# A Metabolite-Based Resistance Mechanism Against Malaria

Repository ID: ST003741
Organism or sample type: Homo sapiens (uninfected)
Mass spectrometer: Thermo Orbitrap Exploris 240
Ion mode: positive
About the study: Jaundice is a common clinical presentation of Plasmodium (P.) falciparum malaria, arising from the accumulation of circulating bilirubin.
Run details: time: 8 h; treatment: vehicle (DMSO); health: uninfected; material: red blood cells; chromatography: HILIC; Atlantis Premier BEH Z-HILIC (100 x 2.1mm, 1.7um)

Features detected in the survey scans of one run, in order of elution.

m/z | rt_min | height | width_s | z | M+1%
260.124 | 5.55 | 1.8e5 | 15 | - | -
116.082 | 5.56 | 7.5e4 | 13 | - | -
84.081 | 5.56 | 6.9e4 | 25 | - | -
196.133 | 5.58 | 7.8e4 | 21 | - | -
132.099 | 5.59 | 3.7e5 | 6 | - | -
69.070 | 5.59 | 1.9e5 | 14 | - | -
234.027 | 5.59 | 1.0e5 | 16 | - | -
144.982 | 5.59 | 9.3e4 | 30 | - | -
259.176 | 5.59 | 8.1e4 | 8 | - | -
138.116 | 5.61 | 2.8e5 | 13 | - | -
122.071 | 5.61 | 1.2e5 | 13 | - | -
794.547 | 5.61 | 6.9e4 | 16 | 1 | 51
341.098 | 5.61 | 6.7e4 | 15 | - | -
319.116 | 5.62 | 9.9e4 | 15 | - | -
144.111 | 5.62 | 9.3e4 | 8 | - | -
219.170 | 5.62 | 7.3e4 | 20 | - | -
144.089 | 5.62 | 7.1e4 | 17 | - | -
138.122 | 5.62 | 6.1e4 | 8 | - | -
130.086 | 5.65 | 4.0e5 | 19 | - | -
144.095 | 5.65 | 2.5e5 | 6 | - | -
132.108 | 5.65 | 7.4e4 | 10 | - | -
145.099 | 5.67 | 4.2e5 | 15 | - | -
309.178 | 5.67 | 1.5e5 | 9 | - | -
274.122 | 5.67 | 1.5e5 | 24 | - | -
325.152 | 5.67 | 1.4e5 | 7 | - | -
309.118 | 5.67 | 6.7e4 | 10 | - | -
276.101 | 5.68 | 6.5e5 | 24 | - | -
195.122 | 5.68 | 2.9e5 | 13 | - | -
279.133 | 5.68 | 2.4e5 | 16 | - | -
759.270 | 5.68 | 1.9e5 | 9 | 1 | 46
314.057 | 5.68 | 7.0e4 | 19 | - | -
166.084 | 5.70 | 4.5e5 | 18 | 1 | 5
408.206 | 5.70 | 3.1e5 | 9 | 1 | 25
260.053 | 5.70 | 8.1e4 | 10 | - | -
84.080 | 5.72 | 1.1e5 | 12 | - | -
144.077 | 5.73 | 1.4e5 | 7 | - | -
319.222 | 5.73 | 1.2e5 | 13 | 1 | 22
144.110 | 5.73 | 1.0e5 | 6 | - | -
329.207 | 5.76 | 2.9e5 | 10 | 1 | 20
144.128 | 5.76 | 8.0e4 | 10 | - | -
214.143 | 5.76 | 7.8e4 | 22 | - | -
195.122 | 5.78 | 3.7e5 | 16 | - | -
190.143 | 5.78 | 1.3e5 | 10 | - | -
145.099 | 5.79 | 2.2e5 | 6 | - | -
277.104 | 5.81 | 1.6e5 | 27 | - | -
178.086 | 5.81 | 9.8e4 | 11 | - | -
194.117 | 5.82 | 3.5e5 | 14 | - | -
261.180 | 5.86 | 3.9e5 | 13 | 1 | 12
184.133 | 5.86 | 2.7e5 | 5 | - | -
118.078 | 5.86 | 1.1e5 | 4 | - | -
159.091 | 5.86 | 6.4e4 | 13 | - | -
118.083 | 5.87 | 5.9e5 | 6 | - | -
179.004 | 5.89 | 1.2e5 | 6 | - | -
164.128 | 5.89 | 6.5e4 | 14 | - | -
508.002 | 5.93 | 7.6e4 | 45 | - | -
733.254 | 5.93 | 7.2e4 | 18 | 1 | 40
226.143 | 5.95 | 1.3e5 | 13 | - | -
118.075 | 5.96 | 8.1e4 | 15 | - | -
118.052 | 5.96 | 6.1e4 | 7 | - | -
162.123 | 5.99 | 6.1e5 | 14 | - | -
189.131 | 6.02 | 5.9e5 | 7 | - | -
195.122 | 6.04 | 3.1e5 | 10 | - | -
140.068 | 6.04 | 3.1e5 | 18 | - | -
257.147 | 6.06 | 2.8e5 | 11 | - | -
346.233 | 6.06 | 2.5e5 | 12 | - | -
273.121 | 6.06 | 1.8e5 | 14 | - | -
157.045 | 6.06 | 7.0e4 | 18 | - | -
358.233 | 6.09 | 2.4e5 | 9 | 1 | 17
118.103 | 6.09 | 1.4e5 | 9 | - | -
158.040 | 6.09 | 1.0e5 | 18 | - | -
120.090 | 6.10 | 5.1e5 | 18 | - | -
296.083 | 6.10 | 6.1e4 | 13 | - | -
184.090 | 6.12 | 3.6e5 | 13 | 1 | 7
118.091 | 6.12 | 2.1e5 | 7 | - | -
305.207 | 6.12 | 1.8e5 | 9 | 1 | 20
118.104 | 6.12 | 1.1e5 | 7 | - | -
118.067 | 6.12 | 9.5e4 | 7 | - | -
118.073 | 6.12 | 6.9e4 | 5 | - | -
118.107 | 6.12 | 6.2e4 | 11 | - | -
130.159 | 6.15 | 2.9e5 | 34 | 1 | 14
72.081 | 6.15 | 1.3e5 | 31 | - | -
190.107 | 6.15 | 9.3e4 | 10 | - | -
229.150 | 6.15 | 8.6e4 | 6 | - | -
138.055 | 6.16 | 2.9e5 | 3 | - | -
188.122 | 6.16 | 2.3e5 | 4 | - | -
170.117 | 6.16 | 1.7e5 | 5 | - | -
241.146 | 6.16 | 9.2e4 | 9 | - | -
177.134 | 6.18 | 1.9e5 | 10 | - | -
185.983 | 6.19 | 3.1e5 | 21 | - | -
190.143 | 6.21 | 3.3e5 | 6 | 1 | 14
193.020 | 6.21 | 2.8e5 | 9 | - | -
162.076 | 6.22 | 8.9e4 | 12 | - | -
226.084 | 6.22 | 6.1e4 | 15 | - | -
133.032 | 6.24 | 3.1e5 | 8 | 1 | 8
83.060 | 6.24 | 2.2e5 | 6 | - | -
138.048 | 6.24 | 1.7e5 | 9 | - | -
174.112 | 6.24 | 1.1e5 | 7 | - | -
254.175 | 6.24 | 7.1e4 | 9 | - | -
170.117 | 6.26 | 3.6e5 | 6 | 1 | 9
278.116 | 6.26 | 2.5e5 | 9 | 1 | 13
176.122 | 6.26 | 1.2e5 | 11 | - | -
241.146 | 6.26 | 9.2e4 | 25 | - | -
212.106 | 6.26 | 8.0e4 | 11 | - | -
186.221 | 6.26 | 7.7e4 | 54 | - | -
89.107 | 6.26 | 6.1e4 | 10 | - | -
190.143 | 6.27 | 4.0e5 | 4 | 1 | 12
195.123 | 6.27 | 3.9e5 | 80 | - | -
192.123 | 6.27 | 3.8e5 | 32 | - | -
258.127 | 6.27 | 2.4e5 | 10 | 1 | 12
104.053 | 6.27 | 1.7e5 | 11 | - | -
100.112 | 6.27 | 1.5e5 | 13 | - | -
203.223 | 6.27 | 1.4e5 | 12 | - | -
208.100 | 6.27 | 1.4e5 | 9 | - | -
155.069 | 6.27 | 1.2e5 | 8 | - | -
158.068 | 6.27 | 1.2e5 | 10 | - | -
109.063 | 6.27 | 7.7e4 | 10 | - | -
155.075 | 6.27 | 6.0e4 | 11 | - | -
133.032 | 6.29 | 3.5e5 | 4 | 1 | 7
146.165 | 6.29 | 1.5e5 | 14 | 1 | 15
374.301 | 6.29 | 1.2e5 | 58 | - | -
241.148 | 6.29 | 1.1e5 | 9 | - | -
218.094 | 6.29 | 9.6e4 | 7 | - | -
177.125 | 6.29 | 8.0e4 | 8 | - | -
388.316 | 6.32 | 6.8e4 | 15 | 1 | 26
145.133 | 6.32 | 6.2e4 | 19 | - | -
130.159 | 6.33 | 3.4e5 | 7 | - | -
83.060 | 6.33 | 2.1e5 | 46 | - | -
202.143 | 6.33 | 1.3e5 | 20 | - | -
150.112 | 6.33 | 6.4e4 | 14 | - | -
174.112 | 6.35 | 2.0e5 | 8 | 1 | 8
87.044 | 6.36 | 8.9e4 | 5 | - | -
146.113 | 6.38 | 3.5e5 | 5 | - | -
79.021 | 6.43 | 1.5e5 | 12 | - | -
251.069 | 6.43 | 1.2e5 | 15 | - | -
87.044 | 6.43 | 1.1e5 | 7 | - | -
113.107 | 6.44 | 2.7e5 | 44 | - | -
146.111 | 6.44 | 8.2e4 | 7 | - | -
146.126 | 6.44 | 6.6e4 | 6 | - | -
88.076 | 6.47 | 2.3e5 | 12 | - | -
214.143 | 6.47 | 1.4e5 | 23 | - | -
188.123 | 6.47 | 6.9e4 | 7 | - | -
185.983 | 6.50 | 3.2e5 | 18 | - | -
76.039 | 6.50 | 1.3e5 | 7 | - | -
194.117 | 6.53 | 4.9e5 | 16 | - | -
88.075 | 6.55 | 2.4e5 | 8 | - | -
113.107 | 6.57 | 3.1e5 | 10 | - | -
171.149 | 6.57 | 2.4e5 | 8 | - | -
97.076 | 6.57 | 1.1e5 | 88 | - | -
194.117 | 6.61 | 5.0e5 | 12 | - | -
232.110 | 6.63 | 3.6e5 | 10 | 1 | 13
171.149 | 6.63 | 2.3e5 | 8 | - | -
115.086 | 6.63 | 7.3e4 | 27 | - | -
144.982 | 6.63 | 6.1e4 | 45 | - | -
200.128 | 6.64 | 1.7e5 | 12 | 1 | 10
115.123 | 6.66 | 1.9e5 | 20 | - | -
79.021 | 6.66 | 1.4e5 | 67 | - | -
113.107 | 6.67 | 3.3e5 | 6 | - | -
176.131 | 6.67 | 1.8e5 | 7 | - | -
230.113 | 6.67 | 1.7e5 | 12 | 1 | 9
158.117 | 6.67 | 1.4e5 | 11 | 1 | 14
175.144 | 6.67 | 1.3e5 | 5 | - | -
375.321 | 6.70 | 9.3e4 | 38 | 1 | 24
212.106 | 6.72 | 1.0e5 | 16 | - | -
278.116 | 6.73 | 5.5e5 | 9 | 1 | 15
175.144 | 6.73 | 1.7e5 | 18 | - | -
168.113 | 6.73 | 1.2e5 | 10 | - | -
230.138 | 6.73 | 6.6e4 | 11 | - | -
185.983 | 6.75 | 3.7e5 | 15 | - | -
113.107 | 6.75 | 2.8e5 | 12 | - | -
76.094 | 6.75 | 1.9e5 | 4 | - | -
64.016 | 6.75 | 1.0e5 | 36 | - | -
189.987 | 6.75 | 9.3e4 | 7 | - | -
316.072 | 6.75 | 6.8e4 | 6 | - | -
341.012 | 6.75 | 6.1e4 | 6 | - | -
174.013 | 6.77 | 7.3e4 | 6 | - | -
198.052 | 6.78 | 2.9e5 | 5 | - | -
168.069 | 6.78 | 1.8e5 | 34 | - | -
217.154 | 6.78 | 7.6e4 | 9 | - | -
76.094 | 6.80 | 3.7e5 | 4 | - | -
194.117 | 6.80 | 3.7e5 | 10 | - | -
708.510 | 6.80 | 7.3e4 | 24 | - | -
132.102 | 6.83 | 5.6e5 | 12 | - | -
185.983 | 6.84 | 4.1e5 | 6 | - | -
148.097 | 6.84 | 9.1e4 | 13 | - | -
276.155 | 6.86 | 3.2e5 | 15 | 1 | 14
118.083 | 6.86 | 1.0e5 | 8 | - | -
202.053 | 6.86 | 6.5e4 | 12 | - | -
182.117 | 6.87 | 1.7e5 | 10 | - | -
160.100 | 6.87 | 8.4e4 | 8 | - | -
161.094 | 6.87 | 6.7e4 | 8 | - | -
447.342 | 6.87 | 6.6e4 | 9 | - | -
588.211 | 6.87 | 6.5e4 | 16 | - | -
70.065 | 6.87 | 6.1e4 | 45 | - | -
76.094 | 6.89 | 6.6e5 | 8 | - | -
182.078 | 6.89 | 5.9e5 | 6 | - | -
185.983 | 6.89 | 4.7e5 | 32 | - | -
104.070 | 6.89 | 2.0e5 | 14 | - | -
118.089 | 6.89 | 7.9e4 | 6 | - | -
190.979 | 6.89 | 7.3e4 | 67 | - | -
242.991 | 6.89 | 6.3e4 | 7 | - | -
